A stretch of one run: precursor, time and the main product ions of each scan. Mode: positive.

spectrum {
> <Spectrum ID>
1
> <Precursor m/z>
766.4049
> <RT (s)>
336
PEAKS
70.0646=54,
120.0813=40,
127.0872=52,
155.0817=186,
183.1496=23,
229.1552=999,
230.1586=127,
244.1669=32,
261.1244=26,
274.1568=23,
302.1504=86,
337.2245=82,
365.2192=101,
376.2240=59,
399.2038=28,
530.2977=678,
594.3267=72
}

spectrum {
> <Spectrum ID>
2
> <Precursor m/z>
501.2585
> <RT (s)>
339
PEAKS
70.0646=380,
86.0965=23,
120.0807=51,
155.0823=120,
183.1497=89,
204.1395=25,
213.0877=108,
217.1336=38,
230.1139=999,
233.1289=51,
240.1720=30,
245.1291=40,
261.1242=54,
301.1922=21,
337.2249=47,
501.2588=52
}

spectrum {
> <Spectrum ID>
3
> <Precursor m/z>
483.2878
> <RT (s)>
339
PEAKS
70.0646=421,
86.0965=164,
116.0707=45,
183.1501=108,
215.1397=999,
474.2826=133,
483.2863=93
}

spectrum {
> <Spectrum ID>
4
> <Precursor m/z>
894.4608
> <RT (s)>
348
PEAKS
229.1547=14,
261.1227=10,
326.2075=72,
337.2255=8,
365.2185=21,
383.2292=42,
453.2451=22,
466.2401=19,
484.2766=57,
505.2439=6,
538.3356=12,
566.3304=44,
594.3250=16,
790.4117=89,
872.4478=30,
885.9561=11,
891.4581=94,
892.4618=88,
894.4609=999
}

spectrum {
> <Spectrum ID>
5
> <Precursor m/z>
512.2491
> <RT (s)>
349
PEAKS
70.0647=310,
116.0703=45,
136.0756=316,
230.1140=97,
512.2479=999
}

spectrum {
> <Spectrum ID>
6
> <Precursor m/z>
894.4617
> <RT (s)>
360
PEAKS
466.2408=16,
579.3250=12,
678.3916=7,
790.4124=6,
872.4499=44,
885.9554=12,
894.4620=999
}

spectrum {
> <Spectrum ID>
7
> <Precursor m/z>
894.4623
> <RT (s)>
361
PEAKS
466.2396=18,
579.3240=12,
678.3932=6,
790.4127=7,
872.4496=42,
885.9572=13,
894.4617=999
}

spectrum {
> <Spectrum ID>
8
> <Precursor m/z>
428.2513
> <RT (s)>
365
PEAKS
70.0644=999,
72.0801=228,
116.0694=63,
130.0637=46,
169.1334=193,
197.1282=223,
199.1075=281,
263.1386=478,
297.1858=340,
298.1764=415,
345.7116=91,
360.1912=337,
397.2442=160,
428.2504=111
}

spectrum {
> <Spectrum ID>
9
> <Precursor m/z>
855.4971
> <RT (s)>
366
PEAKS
70.0642=70,
126.0540=26,
169.1331=81,
171.1122=51,
197.1286=167,
199.1076=88,
229.1537=33,
245.1272=21,
263.1385=441,
280.1656=58,
296.1968=137,
298.1752=478,
360.1909=999,
369.2488=110,
379.2328=49,
395.2642=47,
397.2434=458,
468.3173=42,
478.3000=38,
496.3112=95,
855.4923=983
}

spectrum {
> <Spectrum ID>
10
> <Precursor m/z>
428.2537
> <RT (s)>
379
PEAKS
70.0647=999,
72.0803=188,
120.0816=40,
169.1342=164,
171.1134=174,
197.1287=261,
199.1083=235,
227.1552=73,
263.1392=481,
297.1871=383,
298.1769=461,
345.7134=92,
360.1923=402,
397.2448=141,
428.2530=124
}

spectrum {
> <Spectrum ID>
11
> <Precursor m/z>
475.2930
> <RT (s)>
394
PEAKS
70.0647=93,
110.0711=228,
166.0614=51,
235.1190=999,
475.2904=990
}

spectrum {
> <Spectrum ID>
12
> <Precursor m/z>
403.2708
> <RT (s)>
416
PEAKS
70.0642=68,
107.0494=86,
110.0707=195,
127.1107=58,
138.0908=138,
207.1244=51,
235.1187=578,
278.2224=92,
403.2689=999
}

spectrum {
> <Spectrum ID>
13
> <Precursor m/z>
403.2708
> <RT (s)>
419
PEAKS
70.0640=33,
110.0704=185,
138.0900=33,
166.0604=34,
235.1179=541,
278.2216=75,
403.2682=999
}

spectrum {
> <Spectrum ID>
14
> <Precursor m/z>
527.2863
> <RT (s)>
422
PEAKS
70.0644=62,
125.0232=326,
127.0385=52,
146.0593=138,
227.1176=92,
235.1184=999,
527.2831=728
}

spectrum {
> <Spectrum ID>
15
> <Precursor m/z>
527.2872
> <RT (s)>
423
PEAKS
70.0643=43,
125.0230=329,
146.0599=97,
153.0177=54,
207.1230=60,
227.1170=70,
235.1184=999,
255.1121=54,
527.2838=759
}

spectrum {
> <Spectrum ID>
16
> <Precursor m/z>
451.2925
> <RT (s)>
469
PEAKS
70.0646=179,
116.0706=187,
167.1434=136,
178.0985=155,
224.1039=49,
451.2922=999
}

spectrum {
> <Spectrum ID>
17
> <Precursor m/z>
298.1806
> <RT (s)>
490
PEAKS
120.0821=52,
173.0836=191,
184.0758=143,
198.0905=197,
210.0924=315,
296.2223=369,
298.1806=999
}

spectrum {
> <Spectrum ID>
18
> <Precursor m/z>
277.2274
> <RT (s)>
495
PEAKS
149.0834=452,
166.0867=79,
262.2174=999
}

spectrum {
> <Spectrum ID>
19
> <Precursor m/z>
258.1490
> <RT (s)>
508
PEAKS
130.0650=27,
144.0463=27,
159.0679=163,
162.0545=53,
175.0631=51,
184.0765=151,
198.0919=100,
258.1503=999
}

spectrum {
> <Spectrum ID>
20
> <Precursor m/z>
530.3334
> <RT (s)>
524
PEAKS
70.0647=28,
167.1180=102,
195.1130=999,
320.1721=111,
530.3326=792
}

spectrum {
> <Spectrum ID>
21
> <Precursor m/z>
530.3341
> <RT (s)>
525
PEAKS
70.0638=33,
167.1176=116,
195.1128=999,
320.1712=103,
530.3321=832
}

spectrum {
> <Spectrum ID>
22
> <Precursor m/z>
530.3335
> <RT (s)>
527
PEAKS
70.0648=51,
167.1183=152,
195.1123=999,
235.1180=75,
530.3320=782
}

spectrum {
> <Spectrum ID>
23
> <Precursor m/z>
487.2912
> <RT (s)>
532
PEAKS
70.0643=84,
97.0999=48,
167.1422=191,
362.2436=230,
487.2900=999
}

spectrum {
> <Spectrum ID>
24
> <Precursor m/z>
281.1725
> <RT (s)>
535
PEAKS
81.0693=118,
99.0437=999,
119.0482=329,
167.1430=166
}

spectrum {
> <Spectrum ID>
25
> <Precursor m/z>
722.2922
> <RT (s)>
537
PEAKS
101.0702=114,
129.0654=169,
143.0809=51,
153.1268=54,
186.0871=54,
200.1640=90,
228.1588=999,
278.0340=83,
285.1805=704,
296.0441=584,
298.0419=276,
306.0291=75,
328.2226=47,
349.0713=93,
351.0680=45,
356.2169=538,
367.0812=322,
369.0783=167,
424.1031=69,
427.2531=194,
438.1185=82,
440.1160=37,
495.1393=380,
497.1363=184,
704.2798=41,
722.2886=583
}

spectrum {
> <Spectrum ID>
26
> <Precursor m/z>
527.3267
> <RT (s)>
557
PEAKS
256.1693=999,
257.1726=171,
272.1642=598
}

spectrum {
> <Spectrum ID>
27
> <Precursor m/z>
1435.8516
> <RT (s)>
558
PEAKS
95.0853=47,
229.1220=34,
246.1488=83,
265.1588=46,
267.1732=24,
269.1536=21,
272.1650=86,
277.1588=33,
283.1694=87,
285.1838=40,
290.1753=73,
295.1695=58,
297.1842=25,
329.1762=21,
343.2421=31,
359.2371=36,
361.2522=82,
369.2212=22,
377.2469=82,
379.2628=159,
387.2320=123,
396.2891=52,
405.2422=278,
423.2526=563,
440.2809=38,
455.2791=29,
624.4037=70,
642.4147=211,
668.3943=50,
686.4039=267,
718.4294=999,
1435.8521=268
}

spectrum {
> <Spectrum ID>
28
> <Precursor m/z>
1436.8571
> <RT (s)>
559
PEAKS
95.0852=52,
229.1221=37,
246.1485=91,
265.1593=42,
267.1742=29,
272.1651=80,
277.1586=22,
283.1690=86,
285.1841=40,
290.1747=79,
295.1688=63,
297.1855=26,
343.2422=32,
359.2371=40,
361.2521=75,
377.2469=81,
379.2628=153,
387.2314=126,
396.2893=55,
405.2418=276,
423.2525=602,
440.2791=40,
455.2780=33,
624.4042=74,
642.4147=209,
668.3934=52,
686.4041=296,
718.4297=999,
1436.8553=257
}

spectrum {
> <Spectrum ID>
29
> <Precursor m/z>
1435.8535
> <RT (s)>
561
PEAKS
95.0851=49,
229.1224=45,
246.1490=91,
257.1535=23,
265.1591=39,
267.1745=29,
272.1655=88,
277.1594=31,
283.1693=98,
285.1850=46,
290.1752=73,
295.1686=70,
297.1837=28,
337.2158=23,
343.2418=32,
349.2153=22,
359.2371=37,
361.2528=80,
377.2474=86,
379.2633=161,
387.2316=126,
396.2896=48,
405.2421=269,
423.2527=582,
440.2790=38,
455.2791=27,
530.3274=21,
624.4053=75,
642.4150=220,
668.3928=56,
686.4034=300,
718.4293=999
}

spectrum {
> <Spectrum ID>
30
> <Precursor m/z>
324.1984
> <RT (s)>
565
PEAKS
108.9922=170,
115.0863=55,
136.9861=142,
167.1425=71,
194.0637=181,
201.0394=104,
213.0807=97,
221.1549=99,
305.1748=336,
324.1988=999
}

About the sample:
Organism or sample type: Burkholderia thailandensis
MS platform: impact II
Preparation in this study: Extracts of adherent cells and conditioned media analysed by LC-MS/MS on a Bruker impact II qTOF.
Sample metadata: strain: E264; material: bacterial culture extract
Data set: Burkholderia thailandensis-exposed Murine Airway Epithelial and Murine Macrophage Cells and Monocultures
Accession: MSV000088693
